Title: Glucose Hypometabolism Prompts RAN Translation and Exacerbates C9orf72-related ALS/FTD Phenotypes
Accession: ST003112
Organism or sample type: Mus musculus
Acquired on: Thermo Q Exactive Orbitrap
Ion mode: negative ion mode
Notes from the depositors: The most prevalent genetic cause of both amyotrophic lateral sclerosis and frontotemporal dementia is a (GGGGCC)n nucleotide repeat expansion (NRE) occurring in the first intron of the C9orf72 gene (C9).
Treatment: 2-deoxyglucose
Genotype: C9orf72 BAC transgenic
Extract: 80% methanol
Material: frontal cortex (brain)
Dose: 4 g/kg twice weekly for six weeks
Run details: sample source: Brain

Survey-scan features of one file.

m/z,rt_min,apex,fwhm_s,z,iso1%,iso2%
130.051,12.10,1.5e7,13,1,6,1
114.020,12.10,6.5e6,11,1,5,-
156.030,12.10,4.2e6,6,1,7,-
115.004,12.10,1.9e6,11,1,6,-
174.357,12.10,5.9e5,13,-,-,-
112.040,12.12,1.4e6,16,1,5,-
349.088,12.14,4.4e6,12,1,13,3
175.038,12.14,2.4e6,16,-,-,-
371.070,12.14,1.5e6,12,1,15,-
173.981,12.16,2.7e6,13,1,8,-
323.028,12.16,1.5e6,12,1,13,-
130.087,12.16,7.0e5,35,-,-,-
131.054,12.16,6.5e5,8,-,-,-
111.020,12.16,4.4e5,46,-,-,-
89.024,12.20,6.5e6,8,-,-,-
426.022,12.24,2.7e6,12,1,12,3
140.012,12.24,1.3e6,10,-,-,-
129.019,12.26,1.3e6,12,-,-,-
333.059,12.26,9.9e5,11,1,10,-
89.024,12.28,6.3e6,5,-,-,-
155.002,12.28,2.0e6,19,-,-,-
344.039,12.30,3.3e6,11,1,10,3
168.991,12.30,2.4e6,11,1,4,-
445.053,12.32,2.2e6,11,1,13,3
96.970,12.32,1.4e6,9,-,-,-
338.989,12.32,5.8e5,9,1,10,-
129.019,12.34,1.5e6,10,-,-,-
141.017,12.34,1.5e6,18,-,-,-
155.002,12.37,1.9e6,15,-,-,-
209.030,12.37,1.1e6,18,1,8,-
606.074,12.39,4.8e6,10,1,18,5
347.040,12.39,3.7e6,10,1,10,2
141.017,12.39,1.4e6,6,-,-,-
404.060,12.39,4.5e5,6,1,11,-
78.959,12.41,1.1e6,4,-,-,-
272.018,12.43,1.5e6,10,1,7,-
266.968,12.43,1.0e6,7,1,4,-
288.997,12.43,9.0e5,11,1,8,-
445.017,12.43,8.9e5,10,1,12,-
307.007,12.43,5.9e5,10,1,9,-
89.024,12.47,6.4e6,19,-,-,-
78.959,12.47,3.5e6,5,-,-,-
156.991,12.47,5.6e5,20,-,-,-
194.946,12.49,7.5e7,12,1,0,2
96.969,12.49,6.9e7,10,1,0,1
176.936,12.49,2.4e7,12,1,0,1
229.012,12.49,4.2e6,16,1,6,2
326.989,12.49,3.3e6,12,1,6,3
174.947,12.49,1.3e6,19,-,-,-
178.973,12.49,7.8e5,32,-,-,-
130.051,12.49,6.5e5,18,-,-,-
216.928,12.49,6.3e5,18,-,-,-
112.052,12.49,4.9e5,60,-,-,-
292.923,12.51,2.0e7,12,1,1,2
390.900,12.51,2.2e6,11,-,-,-
512.822,12.51,1.5e6,14,1,7,5
414.846,12.51,1.1e6,11,1,4,-
314.905,12.51,5.9e5,16,-,-,-
488.877,12.51,5.7e5,11,-,-,-
132.946,12.51,5.6e5,16,-,-,-
424.966,12.51,4.5e5,12,-,-,-
412.882,12.53,5.2e5,24,-,-,-
117.019,12.57,4.0e6,14,1,4,1
322.044,12.57,4.7e5,12,1,12,-
129.019,12.59,1.9e6,18,1,5,-
245.007,12.59,6.5e5,11,1,7,-
147.030,12.61,1.4e7,13,1,6,1
89.024,12.61,6.2e6,17,-,-,-
259.022,12.68,2.0e6,20,1,7,-
356.999,12.68,1.0e6,18,1,8,4
88.004,12.70,6.7e5,35,-,-,-
196.895,12.72,5.8e5,25,-,-,-
560.140,12.76,5.3e5,13,1,23,5
273.008,12.81,4.3e5,15,1,12,6
289.033,12.89,1.8e6,13,1,8,2
387.010,12.89,7.1e5,12,1,9,3
207.014,12.91,1.0e6,48,-,-,-
334.880,12.91,5.2e5,41,1,5,3
135.030,12.93,2.3e6,43,1,5,-
103.004,13.00,1.4e6,14,1,3,-
254.913,13.02,1.1e6,23,-,-,-
425.081,13.04,5.4e5,16,1,16,8
314.880,13.06,4.5e5,17,-,-,-
145.014,13.11,1.0e6,13,1,5,-
101.024,13.13,8.5e5,115,-,-,-
241.012,13.13,7.1e5,12,1,7,-
133.008,13.23,6.5e5,6,-,-,-
124.040,13.23,5.2e5,58,-,-,-
133.009,13.28,1.0e6,9,-,-,-
362.051,13.30,5.8e6,15,1,10,2
308.992,13.30,1.7e6,10,1,8,4
386.969,13.30,8.5e5,10,1,16,-
133.014,13.32,1.6e8,14,1,0,1
134.017,13.32,7.2e6,14,1,2,1
275.022,13.32,6.5e6,10,1,8,2
274.025,13.32,1.4e6,10,1,13,38
89.024,13.34,5.7e6,12,-,-,-
88.004,13.34,6.8e5,29,-,-,-
124.040,13.34,5.2e5,12,-,-,-
116.072,13.34,4.9e5,69,-,-,-
155.002,13.36,1.7e6,157,-,-,-
259.022,13.40,3.8e6,16,1,6,2
316.954,13.40,4.8e5,28,1,7,4
565.047,13.44,2.3e6,14,1,18,5
314.965,13.48,1.1e6,19,1,11,5
71.014,13.48,7.8e5,15,1,4,-
115.004,13.50,1.6e7,14,1,5,1
236.988,13.50,7.0e5,22,-,-,-
275.089,13.61,4.5e6,11,1,11,1
124.040,13.63,5.4e5,44,-,-,-
129.019,13.63,4.5e5,59,-,-,-
88.004,13.72,5.9e5,5,-,-,-
130.087,13.78,6.3e5,59,-,-,-
207.015,13.80,2.1e6,18,1,6,2
135.030,13.83,5.0e6,30,1,4,-
611.145,13.87,1.4e6,13,1,26,9
305.069,13.87,5.7e5,13,2,27,-
272.000,13.89,4.4e5,14,1,6,5
89.024,13.96,4.8e6,20,-,-,-
174.947,14.02,5.3e5,40,-,-,-
236.023,14.11,1.7e6,9,1,7,5
130.087,14.24,6.7e5,58,-,-,-
401.060,14.26,3.4e6,19,1,13,3
303.083,14.28,2.7e7,15,1,12,2
285.073,14.28,5.1e6,15,1,12,2
89.024,14.28,4.9e6,14,-,-,-
101.024,14.28,6.2e5,6,-,-,-
325.065,14.28,4.8e5,14,1,13,-
607.174,14.30,6.3e6,11,1,25,6
88.004,14.32,6.0e5,59,-,-,-
353.004,14.36,1.4e6,13,1,8,3
96.970,14.40,1.3e6,42,-,-,-
101.024,14.40,5.9e5,54,-,-,-
116.072,14.40,4.6e5,48,-,-,-
205.035,14.44,7.0e5,34,1,9,-
261.073,14.46,4.8e5,13,1,11,-
289.068,14.51,9.9e5,10,1,11,-
247.057,14.51,6.0e5,10,1,9,-
96.960,14.55,6.5e5,4,-,-,-
88.988,14.57,7.4e5,14,1,3,-
96.960,14.59,2.3e6,4,-,-,-
401.050,14.66,2.9e6,13,1,12,4
442.017,14.66,5.2e5,18,-,-,-
252.915,14.68,8.1e5,12,-,-,-
194.927,14.70,2.8e6,8,-,-,-
174.937,14.70,8.8e5,12,-,-,-
96.960,14.72,4.7e6,12,-,-,-
270.925,14.75,2.0e6,16,-,-,-
348.903,14.75,7.1e5,16,1,16,13
138.971,14.97,7.4e6,13,1,2,4
230.997,15.05,1.6e6,12,1,9,4
172.958,15.05,4.7e5,21,-,-,-
145.098,15.12,1.5e6,18,1,6,-
88.004,15.14,6.2e5,8,-,-,-
124.040,15.14,5.3e5,59,-,-,-
173.009,15.24,1.2e7,14,1,7,1
129.019,15.24,3.7e6,15,1,5,1
111.009,15.24,2.6e6,35,1,5,-
191.012,15.24,4.5e5,43,1,6,-
85.029,15.24,4.3e5,15,1,5,-
89.024,15.26,4.8e6,8,-,-,-
155.002,15.26,1.7e6,11,-,-,-
217.003,15.29,4.7e5,252,-,-,-
191.020,15.31,6.4e7,43,1,7,1
372.971,15.33,1.4e6,25,1,14,5
124.040,15.35,6.2e5,28,-,-,-
87.009,15.35,5.2e5,15,-,-,-
116.072,15.35,4.6e5,20,-,-,-
294.993,15.41,1.1e6,46,1,6,-
205.035,15.46,7.6e5,13,1,7,-
96.970,15.48,8.7e5,19,-,-,-
87.009,15.48,4.7e5,9,-,-,-
155.002,15.50,1.6e6,131,-,-,-
462.067,15.54,5.6e5,14,1,18,4
230.530,15.56,8.5e5,13,2,14,-
89.024,15.58,4.9e6,35,-,-,-
130.087,15.58,7.3e5,19,-,-,-
88.004,15.58,6.2e5,6,-,-,-
173.104,15.62,3.5e6,20,1,6,-
124.040,15.73,5.7e5,11,-,-,-
121.029,15.75,5.7e5,120,-,-,-
101.024,15.77,6.7e5,139,-,-,-
117.019,15.79,8.8e5,260,-,-,-
89.024,15.85,4.6e6,27,-,-,-
124.040,16.03,6.0e5,104,-,-,-
130.087,16.09,6.3e5,108,-,-,-
129.019,16.25,2.0e6,14,1,6,1
173.009,16.25,1.2e6,14,1,7,2
89.024,16.29,4.2e6,7,-,-,-
116.072,16.38,4.4e5,95,-,-,-
89.024,16.55,4.1e6,16,-,-,-
88.004,16.80,5.3e5,5,-,-,-
89.024,16.96,4.0e6,16,-,-,-
88.004,16.96,5.7e5,24,-,-,-
172.958,17.05,1.4e6,96,-,-,-
99.006,17.20,5.7e5,91,-,-,-
88.004,17.34,5.6e5,19,-,-,-
89.024,17.52,4.2e6,5,-,-,-
194.906,17.52,7.4e5,72,-,-,-
179.014,17.54,6.9e5,149,-,-,-
320.062,17.54,5.2e5,7,-,-,-
